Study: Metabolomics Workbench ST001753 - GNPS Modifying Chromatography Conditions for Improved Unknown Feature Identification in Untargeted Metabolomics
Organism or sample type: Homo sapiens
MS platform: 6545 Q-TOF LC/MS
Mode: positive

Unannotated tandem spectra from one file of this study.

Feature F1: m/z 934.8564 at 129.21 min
ions = [(133.0985, 5), (141.1234, 4), (226.9506, 4), (283.1271, 7), (337.2723, 6), (498.8961, 3), (571.4743, 5), (575.5035, 4), (603.5482, 4), (681.7968, 4), (747.5150, 4), (866.7280, 7), (871.5006, 4), (934.8530, 100)]

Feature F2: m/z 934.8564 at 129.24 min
ions = [(226.2114, 5), (282.9660, 3), (565.2742, 3), (589.5128, 4), (590.5187, 2), (661.6070, 8), (825.7238, 4), (866.7155, 14), (867.7421, 4), (876.3516, 3), (912.5645, 3), (917.7625, 3), (931.8151, 3), (934.8519, 100)]

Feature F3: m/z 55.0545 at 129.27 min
ions = [(53.0398, 100), (53.0715, 4)]

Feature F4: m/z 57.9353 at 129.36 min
ions = [(41.0391, 3), (42.0350, 14), (43.0418, 9), (56.3195, 1), (57.9353, 100)]

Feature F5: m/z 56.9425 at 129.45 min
ions = [(41.0407, 100), (45.7107, 20), (56.9431, 71)]

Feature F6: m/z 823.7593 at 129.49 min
ions = [(71.0841, 6), (521.4510, 9), (522.4587, 12), (523.4714, 18), (524.4738, 51), (549.4873, 44), (550.4902, 100), (551.4967, 18), (552.5078, 49), (577.5142, 17), (578.5195, 26), (579.5219, 7), (580.5400, 8), (823.7514, 20)]

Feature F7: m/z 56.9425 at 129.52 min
ions = [(41.0276, 60), (56.9420, 100)]

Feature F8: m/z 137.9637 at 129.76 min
ions = [(92.0465, 30), (93.0677, 69), (95.0728, 100), (109.0889, 69), (109.1215, 3), (110.0565, 9), (121.0820, 25)]

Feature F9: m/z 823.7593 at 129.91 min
ions = [(71.0841, 9), (95.0847, 18), (183.1695, 9), (522.4581, 24), (523.4742, 27), (524.4727, 54), (549.4854, 39), (550.4901, 100), (551.4991, 36), (552.5051, 35), (577.5146, 20), (578.5208, 33), (606.5533, 18), (823.7575, 26)]

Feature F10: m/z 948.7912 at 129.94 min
ions = [(165.1623, 30), (205.1903, 17), (387.2784, 23), (466.8809, 21), (597.4772, 14), (599.4976, 55), (600.4861, 16), (651.5332, 78), (652.5395, 24), (676.8588, 28), (744.8347, 14), (916.6453, 16), (931.7793, 65), (948.7936, 100)]

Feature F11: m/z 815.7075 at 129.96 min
ions = [(100.1139, 2), (184.0724, 12), (239.2344, 3), (309.1878, 1), (534.8744, 5), (559.4528, 2), (575.5035, 1), (606.8757, 1), (633.4685, 2), (633.8801, 4), (656.1093, 2), (679.3204, 3), (799.3062, 1), (815.7052, 100)]

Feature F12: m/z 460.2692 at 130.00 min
ions = [(43.0541, 5), (46.0659, 100), (47.0686, 5), (64.9766, 7), (100.1110, 5), (119.0871, 24), (135.0828, 8), (281.1384, 7), (342.3068, 4), (367.8011, 14), (383.8621, 8), (384.8643, 5), (415.2163, 5), (427.8169, 5)]

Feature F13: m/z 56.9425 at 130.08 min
ions = [(55.9343, 100), (56.0487, 3), (56.9412, 46), (56.9652, 7), (57.0707, 1)]

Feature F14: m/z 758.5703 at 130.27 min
ions = [(87.0986, 5), (104.1046, 4), (184.0712, 100), (185.0721, 11), (226.9527, 7), (267.9230, 4), (362.9188, 4), (676.8525, 5), (741.6257, 4), (758.5663, 78)]

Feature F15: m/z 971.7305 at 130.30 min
ions = [(72.0796, 5), (90.0909, 8), (226.9465, 5), (517.8634, 4), (903.7432, 100), (904.7422, 25), (971.7277, 11)]

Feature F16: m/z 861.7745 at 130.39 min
ions = [(151.1441, 27), (187.1412, 24), (314.2675, 30), (561.4857, 25), (562.4899, 47), (563.5037, 41), (574.4918, 30), (575.4309, 25), (576.5106, 29), (601.5193, 33), (602.5188, 24), (603.5360, 31), (604.5354, 100), (861.7723, 88)]

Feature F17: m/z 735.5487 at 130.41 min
ions = [(74.0971, 20), (85.1026, 14), (100.1138, 38), (121.1013, 34), (185.0770, 14), (276.1677, 12), (336.9273, 5), (498.8998, 15), (531.7427, 12), (576.3841, 10), (599.7258, 8), (599.7531, 12), (649.7825, 3), (735.5544, 100)]

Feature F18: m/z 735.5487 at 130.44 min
ions = [(74.0966, 38), (86.0953, 3), (100.1096, 4), (226.9486, 13), (327.2258, 13), (441.3094, 5), (463.1925, 6), (571.2265, 9), (579.6843, 5), (633.7757, 1), (636.2757, 8), (639.6987, 1), (689.9720, 1), (735.5568, 100)]

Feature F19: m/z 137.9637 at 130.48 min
ions = [(51.9408, 90), (55.0548, 55), (82.0722, 84), (93.0711, 68), (97.0039, 82), (108.0453, 100)]

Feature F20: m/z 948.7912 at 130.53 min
ions = [(67.0548, 21), (81.0682, 19), (313.2511, 36), (339.2851, 23), (369.2761, 22), (391.3267, 19), (498.8940, 15), (599.5050, 23), (601.5104, 38), (649.5179, 62), (650.5090, 15), (651.5297, 46), (931.7691, 38), (948.7968, 100)]

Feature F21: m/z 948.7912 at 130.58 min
ions = [(57.0685, 12), (174.9526, 14), (201.1603, 16), (313.2494, 12), (339.2879, 35), (432.9143, 18), (569.4611, 11), (601.5131, 49), (608.8740, 11), (649.5197, 40), (651.5307, 49), (653.5405, 15), (931.7719, 54), (948.8049, 100)]

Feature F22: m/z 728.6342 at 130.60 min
ions = [(111.1139, 38), (161.1346, 15), (173.1278, 27), (200.9479, 28), (226.9536, 37), (257.2193, 16), (259.1348, 22), (369.3465, 100), (387.9393, 29), (427.2057, 19), (462.2880, 20), (514.8006, 30), (668.4705, 15), (684.3180, 20)]

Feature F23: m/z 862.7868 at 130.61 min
ions = [(137.1309, 20), (539.4978, 10), (547.4766, 8), (563.4923, 34), (564.4962, 19), (588.4996, 23), (589.5063, 15), (591.5346, 15), (659.7714, 10), (794.6047, 8), (798.7033, 18), (817.7125, 8), (823.9474, 16), (862.7794, 100)]

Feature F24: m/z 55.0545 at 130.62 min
ions = [(54.9367, 100)]

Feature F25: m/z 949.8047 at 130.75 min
ions = [(46.0650, 49), (247.2012, 22), (314.2585, 20), (599.5045, 18), (601.5175, 38), (602.5168, 61), (628.5299, 24), (649.5116, 24), (650.5198, 66), (651.5292, 75), (652.5378, 30), (744.6185, 16), (932.7679, 52), (949.8044, 100)]

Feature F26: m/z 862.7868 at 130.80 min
ions = [(97.0918, 4), (125.1227, 5), (226.9431, 5), (263.2364, 5), (444.8619, 5), (523.8524, 4), (567.5211, 4), (575.4930, 4), (588.4930, 4), (589.5103, 6), (590.8276, 4), (604.5281, 5), (814.7488, 4), (862.7809, 100)]

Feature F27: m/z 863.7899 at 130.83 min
ions = [(226.9467, 8), (303.0074, 10), (462.7491, 9), (523.8881, 5), (563.4886, 11), (578.5233, 11), (589.4996, 6), (604.5267, 7), (673.8185, 5), (728.7908, 6), (754.5286, 6), (772.7707, 5), (775.8590, 6), (863.7874, 100)]

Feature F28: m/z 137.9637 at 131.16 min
ions = [(64.9799, 15), (78.0331, 100), (106.0030, 67)]

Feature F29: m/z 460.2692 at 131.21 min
ions = [(46.0656, 100), (57.0338, 5), (119.0863, 52), (175.0077, 4), (192.9096, 4), (212.9740, 5), (251.1887, 4), (348.1741, 8), (354.8074, 5), (367.7984, 4), (383.8708, 4), (384.8683, 3), (428.3633, 11), (428.8169, 6)]

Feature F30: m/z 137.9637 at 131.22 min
ions = [(64.9777, 66), (65.0378, 100), (81.9382, 15), (94.0642, 27)]

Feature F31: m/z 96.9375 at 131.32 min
ions = [(54.9373, 25), (55.0525, 38), (55.9453, 62), (64.9775, 100), (68.9804, 46), (69.0360, 11), (82.0415, 36)]

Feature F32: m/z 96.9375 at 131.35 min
ions = [(55.0529, 15), (55.9463, 100), (69.0456, 25), (92.9832, 36), (95.0607, 35)]

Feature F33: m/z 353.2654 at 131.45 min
ions = [(72.0815, 32), (73.0377, 26), (73.0782, 20), (101.0572, 13), (115.0581, 36), (133.0990, 33), (163.1481, 36), (170.9618, 18), (207.0389, 24), (247.0947, 20), (251.1187, 62), (253.1731, 16), (321.2039, 45), (353.2657, 100)]

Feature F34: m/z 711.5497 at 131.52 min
ions = [(60.0810, 18), (75.0989, 7), (226.9453, 22), (371.3544, 2), (415.8569, 12), (430.9105, 11), (455.2684, 14), (506.9973, 2), (509.0118, 8), (575.0438, 15), (625.6934, 5), (643.5117, 13), (711.5487, 100)]

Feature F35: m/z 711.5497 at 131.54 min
ions = [(91.0752, 10), (176.1263, 5), (183.0129, 5), (226.9515, 5), (282.9775, 11), (342.2085, 12), (362.9247, 6), (406.3243, 4), (439.7568, 6), (446.8287, 3), (597.7448, 3), (666.3257, 19), (693.7170, 14), (711.5532, 100)]

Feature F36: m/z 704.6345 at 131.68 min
ions = [(45.0336, 20), (147.1138, 28), (184.0689, 94), (185.0725, 84), (226.9460, 83), (228.9541, 100), (362.9258, 24), (369.3534, 55), (370.0158, 21), (432.9597, 55), (500.8503, 33), (672.1252, 27), (672.3873, 21), (673.6690, 24)]

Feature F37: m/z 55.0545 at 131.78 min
ions = [(50.0156, 100)]

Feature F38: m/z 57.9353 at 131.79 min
ions = [(41.0376, 1), (42.0352, 11), (42.2743, 1), (43.0433, 3), (57.9351, 100)]

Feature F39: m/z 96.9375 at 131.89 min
ions = [(55.9467, 4), (68.9823, 100), (70.0403, 83), (70.0716, 6), (76.9973, 22)]

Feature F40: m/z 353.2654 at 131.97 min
ions = [(64.9759, 21), (80.9491, 25), (81.0692, 43), (88.9764, 66), (90.9759, 74), (91.0950, 15), (92.0980, 22), (97.0988, 9), (157.0793, 20), (191.0631, 30), (262.8008, 30), (285.0636, 16), (320.8784, 19), (353.2621, 100)]

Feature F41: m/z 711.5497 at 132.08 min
ions = [(64.9771, 18), (74.0962, 100), (75.0940, 33), (90.9746, 7), (293.1725, 39), (361.2643, 18), (361.8318, 5), (439.8683, 17), (467.2589, 52), (505.3798, 29), (507.2124, 12), (648.1946, 13), (676.5511, 29)]

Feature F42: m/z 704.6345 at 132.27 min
ions = [(111.1134, 19), (184.0737, 79), (217.1885, 67), (369.3470, 100), (370.3614, 45), (457.3802, 36), (472.8903, 34), (482.9406, 14), (522.8447, 35), (528.8793, 36), (541.3828, 11), (578.4315, 13), (590.7919, 61), (667.3978, 23)]

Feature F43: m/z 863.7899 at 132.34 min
ions = [(336.9251, 25), (362.9180, 25), (364.3243, 41), (414.8144, 21), (430.9304, 16), (552.4930, 21), (599.7695, 29), (603.5325, 22), (606.6223, 40), (642.7709, 20), (807.8148, 17), (810.7321, 22), (846.6835, 17), (863.7886, 100)]

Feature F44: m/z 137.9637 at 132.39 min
ions = [(64.9770, 35), (67.0512, 6), (77.0366, 6), (77.9423, 28), (81.9330, 100), (82.0732, 10), (97.1022, 13), (106.0051, 47), (111.0107, 15), (122.0903, 6)]

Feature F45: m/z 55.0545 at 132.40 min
ions = [(51.0223, 100), (53.0375, 75)]

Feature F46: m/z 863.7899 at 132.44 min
ions = [(132.9671, 60), (239.2334, 24), (285.9951, 23), (455.8673, 16), (550.4752, 9), (563.5080, 9), (591.8483, 16), (598.9218, 16), (603.5172, 10), (660.7955, 11), (759.6478, 13), (808.5761, 23), (846.7207, 11), (863.7932, 100)]

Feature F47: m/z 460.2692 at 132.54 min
ions = [(46.0657, 100), (75.1008, 11), (76.9944, 7), (119.0862, 59), (120.0898, 6), (135.0810, 9), (257.2442, 4), (301.2477, 6), (324.8861, 4), (348.1787, 8), (367.7952, 10), (383.8683, 11), (415.2066, 7), (428.8243, 7)]

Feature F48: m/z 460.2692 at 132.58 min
ions = [(46.0658, 100), (64.9777, 4), (113.0203, 9), (119.0842, 15), (135.0798, 7), (147.0625, 9), (281.1290, 5), (284.8901, 7), (353.8122, 8), (368.7927, 8), (383.8634, 6), (413.2281, 8), (415.2077, 12), (460.2668, 7)]

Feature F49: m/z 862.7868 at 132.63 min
ions = [(57.0695, 5), (81.0682, 8), (158.9638, 15), (470.5039, 4), (512.9056, 11), (551.4983, 9), (565.5499, 5), (567.5157, 6), (575.5069, 12), (590.3037, 8), (640.8459, 16), (646.8258, 7), (845.9077, 10), (862.7821, 100)]

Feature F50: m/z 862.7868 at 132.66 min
ions = [(90.9758, 9), (202.1579, 10), (261.2221, 6), (445.1049, 7), (551.5012, 12), (564.5159, 7), (575.4962, 19), (576.5068, 7), (590.9549, 9), (602.5079, 7), (641.6528, 7), (692.6316, 9), (812.5907, 7), (862.7831, 100)]

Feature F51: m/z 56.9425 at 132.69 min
ions = [(41.0384, 35), (42.0305, 9), (56.9426, 100)]

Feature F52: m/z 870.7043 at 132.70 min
ions = [(40.9613, 2), (243.2029, 1), (416.9311, 3), (453.3420, 1), (549.8383, 1), (666.8244, 1), (736.8481, 1), (756.7708, 1), (802.5382, 1), (836.9637, 1), (853.7271, 1), (870.7026, 100)]

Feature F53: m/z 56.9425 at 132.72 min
ions = [(55.9348, 100), (55.9648, 2), (56.0504, 43), (56.0873, 1), (56.9412, 16), (56.9657, 12), (57.0511, 8), (57.0761, 2)]

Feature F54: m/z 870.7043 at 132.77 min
ions = [(64.9764, 2), (231.1916, 2), (265.2669, 1), (523.3785, 1), (575.8414, 2), (587.5033, 1), (599.7781, 1), (666.9573, 1), (667.0308, 2), (689.7697, 1), (711.4153, 1), (734.1138, 1), (802.5236, 1), (870.7025, 100)]

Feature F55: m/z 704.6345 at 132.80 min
ions = [(125.1291, 24), (184.0740, 34), (295.8765, 21), (296.8924, 32), (349.2051, 38), (362.9179, 25), (369.3462, 100), (370.3562, 36), (418.9760, 38), (432.7979, 21), (500.8416, 50), (570.9872, 16), (640.3409, 19), (670.9795, 20)]

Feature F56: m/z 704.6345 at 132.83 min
ions = [(64.9784, 37), (184.0730, 100), (185.0759, 29), (186.0790, 19), (226.9489, 45), (228.9489, 41), (252.9518, 62), (286.3033, 35), (286.8804, 74), (296.8695, 25), (435.1777, 40), (554.7616, 37), (632.3029, 21), (686.4907, 38)]

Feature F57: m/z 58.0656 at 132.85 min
ions = [(42.0350, 100), (43.0424, 37), (56.0509, 5), (58.0650, 81)]

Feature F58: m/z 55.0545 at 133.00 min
ions = [(53.9385, 52), (54.9385, 100), (54.9677, 2)]

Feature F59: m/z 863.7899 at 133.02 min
ions = [(46.0645, 14), (100.1106, 13), (200.9395, 11), (227.9444, 4), (476.3058, 5), (531.4106, 3), (550.8259, 9), (564.4831, 7), (576.4962, 10), (603.5306, 4), (660.2871, 5), (671.1326, 3), (796.5910, 14), (863.7895, 100)]

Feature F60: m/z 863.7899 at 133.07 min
ions = [(46.0662, 7), (175.9517, 9), (508.8094, 10), (550.8434, 7), (551.4880, 5), (552.5060, 8), (591.8367, 8), (604.5439, 3), (660.8222, 3), (667.8113, 9), (696.7736, 5), (728.4518, 6), (796.5177, 9), (863.7897, 100)]
